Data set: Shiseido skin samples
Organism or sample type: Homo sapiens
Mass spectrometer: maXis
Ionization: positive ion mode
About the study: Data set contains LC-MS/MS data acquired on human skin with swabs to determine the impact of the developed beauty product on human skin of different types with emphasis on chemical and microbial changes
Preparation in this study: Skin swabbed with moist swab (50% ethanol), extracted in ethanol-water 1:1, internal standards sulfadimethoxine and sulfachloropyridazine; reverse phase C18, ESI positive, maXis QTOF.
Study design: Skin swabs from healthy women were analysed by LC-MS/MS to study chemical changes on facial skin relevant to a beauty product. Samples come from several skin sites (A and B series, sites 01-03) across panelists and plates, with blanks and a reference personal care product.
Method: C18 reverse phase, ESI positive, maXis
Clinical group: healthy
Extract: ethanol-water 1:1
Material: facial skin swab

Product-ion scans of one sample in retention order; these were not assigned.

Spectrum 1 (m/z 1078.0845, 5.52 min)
SMALL (up to 20%):
157.119; 158.087; 158.124; 207.175; 652.636; 713.396; 750.144; 769.656; 789.979; 943.599; 966.584; 977.259
LARGE (over 20%):
157.083; 1075.704

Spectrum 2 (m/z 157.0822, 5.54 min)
SMALL (up to 20%):
95.083; 106.962; 138.984; 149.016
LARGE (over 20%):
157.084

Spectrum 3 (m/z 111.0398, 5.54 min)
SMALL (up to 20%):
91.012
LARGE (over 20%):
79.018; 88.022; 90.944; 91.027; 97.032; 100.029

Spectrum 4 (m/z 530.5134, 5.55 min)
LARGE (over 20%):
103.074; 130.094; 146.089; 147.103; 165.100; 226.897; 231.145; 240.898; 359.075; 429.164; 485.197; 507.493; 527.326; 527.833

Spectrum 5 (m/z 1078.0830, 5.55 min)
SMALL (up to 20%):
157.055; 158.087; 532.791; 643.367; 734.417; 767.098; 864.618; 904.574; 910.927; 921.996; 939.242; 966.540; 1075.694
LARGE (over 20%):
157.085

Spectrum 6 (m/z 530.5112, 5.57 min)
LARGE (over 20%):
133.084; 199.101; 247.086; 270.884; 299.087; 324.308; 326.186; 437.484; 442.230; 475.934; 495.963; 498.494; 527.329; 527.829

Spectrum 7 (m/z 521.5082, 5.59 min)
LARGE (over 20%):
184.071; 359.195; 388.179; 406.194; 419.743; 429.826; 433.945; 435.842; 498.493; 498.994; 507.497; 508.052; 508.497; 519.338

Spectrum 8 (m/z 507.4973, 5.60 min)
LARGE (over 20%):
89.062; 103.075; 117.091; 177.108; 292.905; 321.190; 348.819; 352.811; 435.782; 498.493; 504.862; 505.316; 505.815; 507.492

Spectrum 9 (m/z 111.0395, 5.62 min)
SMALL (up to 20%):
99.962
LARGE (over 20%):
79.021; 88.015; 96.010; 97.008; 97.028; 99.014; 100.036

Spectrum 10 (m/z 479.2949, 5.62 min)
SMALL (up to 20%):
89.061; 103.073; 124.079; 133.089; 134.088; 158.090; 203.069; 239.121; 352.030; 373.192; 424.823; 446.845; 460.275
LARGE (over 20%):
479.297

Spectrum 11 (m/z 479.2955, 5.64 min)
SMALL (up to 20%):
99.087; 160.072; 167.051; 195.914; 235.123; 261.102; 324.856; 352.198; 398.784; 406.185; 413.859; 417.241; 437.136
LARGE (over 20%):
479.297

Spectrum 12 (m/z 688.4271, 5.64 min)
SMALL (up to 20%):
133.084; 258.938; 277.150; 303.191; 365.804; 429.352; 443.198; 475.712; 475.876; 586.454; 654.736; 685.933; 686.461
LARGE (over 20%):
688.429

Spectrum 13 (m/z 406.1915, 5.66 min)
SMALL (up to 20%):
232.938; 267.873; 277.080; 300.856; 321.172; 351.136; 352.860; 360.376; 367.179; 386.908; 388.892; 389.193
LARGE (over 20%):
388.181; 406.194

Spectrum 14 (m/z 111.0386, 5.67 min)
SMALL (up to 20%):
90.623; 90.649; 97.032; 98.510; 108.534
LARGE (over 20%):
90.525; 99.532

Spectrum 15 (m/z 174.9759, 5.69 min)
LARGE (over 20%):
115.008; 127.033; 150.937; 156.952; 156.966; 157.962; 158.970

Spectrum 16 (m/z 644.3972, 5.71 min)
SMALL (up to 20%):
189.043; 420.448; 441.181; 453.240; 492.551; 498.841; 503.129; 505.167; 530.814; 549.804; 553.755; 630.936; 642.429
LARGE (over 20%):
644.403

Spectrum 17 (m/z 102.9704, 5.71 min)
SMALL (up to 20%):
97.029; 102.972
LARGE (over 20%):
84.960; 88.023; 100.029

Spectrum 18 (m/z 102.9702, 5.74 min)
SMALL (up to 20%):
88.022; 97.017
LARGE (over 20%):
84.960; 102.967

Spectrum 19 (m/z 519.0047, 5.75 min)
SMALL (up to 20%):
98.101; 169.988; 293.194; 319.930; 404.478; 451.485; 482.328; 507.997; 510.236; 513.123; 517.321
LARGE (over 20%):
498.499; 507.498; 516.502

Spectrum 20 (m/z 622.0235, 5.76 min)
LARGE (over 20%):
228.055; 251.956; 276.172; 361.883; 408.741; 419.837; 460.817; 461.768; 467.803; 540.115; 554.725; 601.302; 619.777; 622.015

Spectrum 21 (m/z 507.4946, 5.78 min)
LARGE (over 20%):
209.955; 245.860; 279.192; 320.920; 405.157; 409.975; 415.848; 439.668; 441.533; 462.839; 498.489; 499.803; 502.137; 507.494

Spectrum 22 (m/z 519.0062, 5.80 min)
SMALL (up to 20%):
342.961; 408.223; 411.154; 435.505; 450.841; 451.495; 504.545; 509.993; 511.018; 516.801
LARGE (over 20%):
498.491; 507.506; 508.002; 516.512

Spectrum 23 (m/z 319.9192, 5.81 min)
LARGE (over 20%):
93.073; 214.924; 215.885; 223.927; 232.941; 241.942; 242.933; 251.136; 271.146; 272.878; 282.909; 291.899; 301.019; 316.893

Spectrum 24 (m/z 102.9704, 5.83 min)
LARGE (over 20%):
84.960; 88.023; 97.028; 102.968

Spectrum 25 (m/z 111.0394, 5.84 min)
SMALL (up to 20%):
74.998
LARGE (over 20%):
88.024; 97.990; 100.028

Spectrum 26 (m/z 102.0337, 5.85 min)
LARGE (over 20%):
79.017; 84.959; 88.026; 97.030

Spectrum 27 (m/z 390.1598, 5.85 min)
SMALL (up to 20%):
192.988; 233.072; 249.067; 274.893; 275.847; 292.830; 318.839; 352.896; 367.139; 368.880; 371.176
LARGE (over 20%):
255.233; 370.885; 388.345

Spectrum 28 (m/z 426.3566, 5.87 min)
SMALL (up to 20%):
95.083; 229.094; 232.938; 245.867; 307.319; 360.847; 361.325; 369.139; 407.001; 409.167; 423.165
LARGE (over 20%):
307.263; 308.265; 426.356

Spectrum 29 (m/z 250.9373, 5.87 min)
SMALL (up to 20%):
115.075; 232.923
LARGE (over 20%):
133.055; 186.920; 201.943; 203.917; 214.924; 222.097; 231.023; 232.971; 234.950; 236.872; 241.010

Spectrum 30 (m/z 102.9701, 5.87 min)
SMALL (up to 20%):
82.010
LARGE (over 20%):
79.019; 84.960; 88.024

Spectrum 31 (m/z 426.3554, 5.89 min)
SMALL (up to 20%):
95.086; 206.061; 248.101; 290.895; 304.903; 326.301; 348.239; 359.691; 370.139; 405.150; 410.167
LARGE (over 20%):
307.267; 308.267; 426.355

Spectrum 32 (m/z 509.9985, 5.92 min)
SMALL (up to 20%):
107.055; 259.064; 265.945; 335.191; 371.965; 430.873; 438.818; 464.819; 475.304; 484.827; 499.509; 507.652
LARGE (over 20%):
299.924; 507.497

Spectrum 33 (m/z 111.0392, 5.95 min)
SMALL (up to 20%):
106.115
LARGE (over 20%):
83.100; 88.025; 90.962; 97.029; 97.991; 100.031

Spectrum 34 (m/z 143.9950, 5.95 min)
SMALL (up to 20%):
115.993; 135.950
LARGE (over 20%):
84.959; 84.994; 97.956; 120.983; 121.967; 124.973; 133.980; 138.993; 143.996

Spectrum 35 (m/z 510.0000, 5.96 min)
SMALL (up to 20%):
83.101; 133.089; 183.079; 321.926; 408.241; 441.843; 445.007; 451.493; 468.504; 487.726; 491.317; 507.990
LARGE (over 20%):
498.487; 507.499

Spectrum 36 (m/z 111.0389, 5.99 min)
LARGE (over 20%):
88.025; 97.027; 97.992; 99.014

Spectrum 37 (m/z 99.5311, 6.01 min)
SMALL (up to 20%):
79.023; 80.989; 82.018; 88.089; 88.983
LARGE (over 20%):
88.022; 97.029

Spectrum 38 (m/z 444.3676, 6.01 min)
SMALL (up to 20%):
172.140; 200.173; 253.919; 262.918; 312.378; 357.960; 359.861; 389.344; 391.810; 404.388; 428.851
LARGE (over 20%):
171.136; 199.168; 444.366

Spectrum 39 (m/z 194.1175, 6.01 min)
SMALL (up to 20%):
134.940; 152.962; 174.970; 177.994
LARGE (over 20%):
176.981; 194.115

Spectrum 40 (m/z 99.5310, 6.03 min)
SMALL (up to 20%):
91.025
LARGE (over 20%):
88.023; 97.029

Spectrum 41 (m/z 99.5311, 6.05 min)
LARGE (over 20%):
79.019; 88.024; 91.028; 97.029

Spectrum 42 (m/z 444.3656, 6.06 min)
SMALL (up to 20%):
117.095; 195.050; 200.174; 262.919; 271.923; 280.924; 300.844; 310.911; 352.836; 432.862; 442.185
LARGE (over 20%):
171.137; 199.173; 444.367

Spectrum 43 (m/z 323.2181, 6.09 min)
SMALL (up to 20%):
233.071; 251.079; 277.093; 279.099; 285.096; 287.189; 288.021; 295.114; 303.370; 304.960; 311.917; 317.905
LARGE (over 20%):
321.246; 323.221

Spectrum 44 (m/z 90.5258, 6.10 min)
LARGE (over 20%):
79.017; 88.021

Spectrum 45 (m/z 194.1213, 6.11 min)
SMALL (up to 20%):
133.087; 135.055; 140.958; 152.080; 154.096; 156.966; 158.973; 175.916; 177.037
LARGE (over 20%):
174.973; 176.980; 194.119

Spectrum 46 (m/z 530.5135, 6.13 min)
LARGE (over 20%):
221.159; 262.918; 269.111; 280.927; 358.912; 428.841; 462.926; 473.984; 481.446; 485.830; 507.503; 508.003; 511.895; 519.008

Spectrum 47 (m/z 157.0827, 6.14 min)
SMALL (up to 20%):
106.962; 119.963; 134.072; 138.989; 142.994
LARGE (over 20%):
157.084

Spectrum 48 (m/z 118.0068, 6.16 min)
LARGE (over 20%):
76.041; 100.024

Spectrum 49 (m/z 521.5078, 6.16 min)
LARGE (over 20%):
89.060; 103.076; 229.919; 241.192; 286.831; 331.908; 417.463; 429.841; 433.936; 463.239; 472.165; 498.506; 507.504; 510.294

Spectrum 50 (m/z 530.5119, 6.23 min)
LARGE (over 20%):
199.128; 299.074; 309.287; 321.967; 350.928; 400.162; 428.326; 428.846; 441.478; 476.304; 498.502; 507.508; 515.140; 527.568

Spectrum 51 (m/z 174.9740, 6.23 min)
SMALL (up to 20%):
157.030
LARGE (over 20%):
156.962; 174.975

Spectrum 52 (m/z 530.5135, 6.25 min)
LARGE (over 20%):
98.105; 101.064; 251.093; 252.951; 304.117; 382.791; 451.053; 454.306; 480.506; 491.872; 507.490; 512.574; 516.496; 521.272

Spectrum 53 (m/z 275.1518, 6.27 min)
LARGE (over 20%):
190.095; 207.054; 230.918; 233.073; 238.734; 239.129; 240.053; 241.944; 248.947; 249.069; 257.150; 258.991

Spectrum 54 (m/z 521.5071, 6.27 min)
LARGE (over 20%):
81.077; 255.091; 271.926; 321.928; 323.381; 369.149; 442.492; 466.822; 498.495; 499.551; 507.499; 507.998; 515.215; 516.506

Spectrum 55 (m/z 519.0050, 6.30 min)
SMALL (up to 20%):
252.032; 314.183; 347.214; 369.874; 404.481; 436.224; 488.130; 489.046; 498.208; 517.026; 517.387
LARGE (over 20%):
498.497; 507.497; 507.998

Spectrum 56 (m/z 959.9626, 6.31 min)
SMALL (up to 20%):
255.238; 317.121; 351.040; 588.269; 724.721; 740.796; 764.310; 794.123; 802.333; 805.649; 882.194; 911.957; 930.420
LARGE (over 20%):
959.963

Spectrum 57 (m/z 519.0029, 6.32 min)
SMALL (up to 20%):
285.139; 319.932; 340.078; 395.466; 403.192; 424.975; 444.444; 468.314; 508.010; 516.514; 517.366; 519.010
LARGE (over 20%):
498.491; 507.500

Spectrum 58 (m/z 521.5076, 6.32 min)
SMALL (up to 20%):
201.138; 277.925; 351.187; 370.921; 376.886; 380.368; 381.190; 387.236; 507.659
LARGE (over 20%):
451.493; 498.486; 507.500; 507.997; 511.023

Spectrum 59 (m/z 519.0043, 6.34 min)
SMALL (up to 20%):
143.071; 359.171; 395.981; 408.369; 499.001; 517.362
LARGE (over 20%):
227.901; 427.861; 466.869; 474.815; 498.490; 499.490; 507.497; 516.486

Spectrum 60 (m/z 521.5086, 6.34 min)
SMALL (up to 20%):
207.020; 326.932; 395.476; 395.991; 404.497; 439.016; 474.803; 509.995
LARGE (over 20%):
349.897; 405.861; 451.982; 480.493; 498.501; 507.493

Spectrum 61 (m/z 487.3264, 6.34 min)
LARGE (over 20%):
195.068; 200.056; 221.949; 226.893; 249.118; 271.171; 292.898; 372.869; 428.273; 434.825; 466.952; 467.951; 475.898; 487.325

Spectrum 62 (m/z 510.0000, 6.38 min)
SMALL (up to 20%):
104.108; 143.069; 312.371; 313.160; 382.169; 385.223; 498.992; 499.530
LARGE (over 20%):
196.071; 446.839; 498.486; 504.701; 507.340; 507.502

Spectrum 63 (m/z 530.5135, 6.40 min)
LARGE (over 20%):
95.086; 245.867; 262.917; 280.935; 326.247; 353.851; 366.358; 375.865; 403.210; 434.224; 498.489; 507.490; 519.277; 521.325

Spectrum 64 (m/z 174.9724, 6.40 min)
SMALL (up to 20%):
87.083; 97.988; 137.141; 138.946
LARGE (over 20%):
174.976

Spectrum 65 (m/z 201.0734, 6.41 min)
SMALL (up to 20%):
90.977; 99.116; 167.026; 180.789; 182.982; 195.906
LARGE (over 20%):
201.073

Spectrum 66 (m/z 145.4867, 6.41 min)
LARGE (over 20%):
124.973; 133.977

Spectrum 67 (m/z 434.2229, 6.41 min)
SMALL (up to 20%):
223.135; 239.232; 297.112; 299.111; 332.202; 334.315; 349.900; 358.259; 388.188; 409.214; 415.876; 417.214
LARGE (over 20%):
416.213; 434.221

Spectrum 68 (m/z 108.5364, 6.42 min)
LARGE (over 20%):
90.529; 97.030; 98.513; 99.530; 100.512

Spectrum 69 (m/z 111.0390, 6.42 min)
SMALL (up to 20%):
91.066
LARGE (over 20%):
88.023; 92.985; 97.030; 100.033; 105.014; 109.035

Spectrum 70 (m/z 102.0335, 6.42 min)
SMALL (up to 20%):
79.018; 84.988; 88.097; 97.018
LARGE (over 20%):
84.959; 88.022

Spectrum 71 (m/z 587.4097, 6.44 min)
SMALL (up to 20%):
277.095; 380.726; 398.340; 421.788; 447.819; 450.755; 496.727; 512.324; 543.317; 549.768; 564.828; 579.823; 585.361
LARGE (over 20%):
587.416

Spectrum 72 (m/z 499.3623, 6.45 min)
SMALL (up to 20%):
112.121; 133.093; 280.113; 284.136; 293.863; 342.806; 369.873; 397.723; 452.518; 459.824; 470.068; 497.312; 497.391
LARGE (over 20%):
499.360

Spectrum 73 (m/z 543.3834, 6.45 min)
SMALL (up to 20%):
128.109; 133.083; 134.985; 177.122; 251.910; 297.334; 311.160; 498.506; 507.510; 512.326; 520.300; 520.824; 541.331
LARGE (over 20%):
543.387

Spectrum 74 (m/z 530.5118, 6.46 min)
LARGE (over 20%):
111.040; 272.964; 277.095; 301.270; 309.214; 333.200; 406.328; 423.240; 445.964; 455.163; 492.808; 498.504; 507.985; 523.349

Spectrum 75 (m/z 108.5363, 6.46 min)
LARGE (over 20%):
90.524; 98.513; 99.531; 102.535; 106.517; 108.537

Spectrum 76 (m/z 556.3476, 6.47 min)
SMALL (up to 20%):
133.093; 233.071; 251.076; 252.121; 443.292; 467.820; 470.322; 533.262; 533.628; 537.310; 539.328; 553.339; 553.863
LARGE (over 20%):
556.351

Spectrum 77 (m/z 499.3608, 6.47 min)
SMALL (up to 20%):
90.055; 133.088; 213.228; 221.131; 222.148; 272.196; 277.107; 379.138; 396.243; 462.996; 472.852
LARGE (over 20%):
476.293; 497.343; 499.361

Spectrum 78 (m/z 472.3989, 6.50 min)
SMALL (up to 20%):
172.144; 199.167; 228.203; 228.241; 305.139; 417.186; 422.005; 443.271; 452.962; 469.298; 470.299
LARGE (over 20%):
171.138; 227.199; 472.399

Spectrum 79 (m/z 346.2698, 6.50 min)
SMALL (up to 20%):
119.086; 195.869; 254.874; 255.886; 291.779; 306.900; 307.903; 308.914; 309.905; 326.888; 327.279; 339.173; 344.316
LARGE (over 20%):
346.269

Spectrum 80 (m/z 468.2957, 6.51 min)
SMALL (up to 20%):
101.059; 177.110; 227.199; 241.200; 243.162; 249.037; 257.251; 421.971; 426.818; 446.263; 465.293; 465.793; 466.286
LARGE (over 20%):
468.298

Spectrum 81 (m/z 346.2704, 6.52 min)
SMALL (up to 20%):
83.048; 167.080; 193.953; 201.045; 210.123; 250.944; 301.166; 326.931; 327.199
LARGE (over 20%):
164.079; 297.900; 305.239; 325.887; 346.269

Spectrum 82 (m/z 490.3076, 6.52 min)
LARGE (over 20%):
232.930; 240.920; 327.841; 368.024; 382.034; 414.202; 433.201; 460.849; 468.148; 482.764; 487.340; 487.815; 488.361; 490.306

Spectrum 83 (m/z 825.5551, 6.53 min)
SMALL (up to 20%):
149.098; 219.133; 234.080; 245.130; 250.165; 355.233; 531.727; 574.218; 717.353; 717.397; 789.636; 821.611; 822.498
LARGE (over 20%):
825.554

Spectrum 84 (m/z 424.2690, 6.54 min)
SMALL (up to 20%):
133.086; 274.836; 291.048; 311.126; 312.844; 319.150; 322.315; 324.319; 331.180; 343.834; 354.205; 374.851; 421.273
LARGE (over 20%):
424.272

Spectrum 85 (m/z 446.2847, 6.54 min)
LARGE (over 20%):
183.101; 204.085; 216.191; 286.976; 343.184; 346.330; 367.878; 369.135; 399.333; 401.184; 417.939; 420.913; 421.849; 446.289

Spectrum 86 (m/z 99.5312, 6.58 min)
LARGE (over 20%):
79.018; 88.024; 97.030

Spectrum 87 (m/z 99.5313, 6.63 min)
SMALL (up to 20%):
91.028; 98.004
LARGE (over 20%):
79.019; 88.023; 97.028

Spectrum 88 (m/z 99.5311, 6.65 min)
SMALL (up to 20%):
79.016; 88.925
LARGE (over 20%):
88.023; 97.030

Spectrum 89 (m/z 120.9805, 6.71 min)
SMALL (up to 20%):
97.062; 97.989; 102.968
LARGE (over 20%):
84.959; 97.027; 120.982

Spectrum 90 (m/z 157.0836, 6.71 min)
SMALL (up to 20%):
98.022; 102.970; 115.971; 124.976; 133.978; 138.968; 138.990
LARGE (over 20%):
157.083

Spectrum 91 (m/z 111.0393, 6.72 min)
LARGE (over 20%):
79.017; 88.024; 91.029; 97.027; 99.010
